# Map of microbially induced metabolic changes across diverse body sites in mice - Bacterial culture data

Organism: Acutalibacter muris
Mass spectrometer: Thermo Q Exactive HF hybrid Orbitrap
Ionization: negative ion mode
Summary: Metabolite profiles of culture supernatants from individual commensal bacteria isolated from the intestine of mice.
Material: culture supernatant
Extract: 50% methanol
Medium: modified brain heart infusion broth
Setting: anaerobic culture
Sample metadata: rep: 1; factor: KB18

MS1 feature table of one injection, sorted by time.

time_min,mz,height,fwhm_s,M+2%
5.41,250.059,1.5e4,6,-
5.41,372.155,1.2e4,4,-
5.42,196.072,6.2e4,5,-
5.42,415.164,2.2e4,4,-
5.42,282.069,1.4e4,6,-
5.42,260.087,1.3e4,5,-
5.43,414.161,3.0e4,3,-
5.43,291.097,2.9e4,7,-
5.43,463.179,2.2e4,6,-
5.43,301.139,1.1e4,7,-
5.43,442.156,1.1e4,5,-
5.44,514.192,1.1e5,3,-
5.44,421.132,7.8e4,3,-
5.44,298.996,5.6e4,5,-
5.44,382.100,5.2e4,4,-
5.44,494.176,4.3e4,4,-
5.44,595.271,3.6e4,4,-
5.44,326.983,2.6e4,5,-
5.44,350.090,2.1e4,3,-
5.44,498.218,1.9e4,3,-
5.44,328.113,1.8e4,5,-
5.44,361.909,1.6e4,4,-
5.44,536.174,1.4e4,3,-
5.44,599.219,1.3e4,4,-
5.44,199.804,1.2e4,6,-
5.44,416.038,1.2e4,3,-
5.44,460.043,1.1e4,3,-
5.44,617.252,1.1e4,3,-
5.44,400.147,1.0e4,3,-
5.45,235.048,1.1e5,5,26
5.45,201.821,1.1e5,2,-
5.45,484.177,8.0e4,5,8
5.45,200.069,6.3e4,5,-
5.45,300.996,6.1e4,5,40
5.45,345.001,5.2e4,5,-
5.45,257.030,4.7e4,6,39
5.45,171.040,4.3e4,5,-
5.45,345.092,4.1e4,10,-
5.45,221.053,4.0e4,5,-
5.45,283.032,3.7e4,5,-
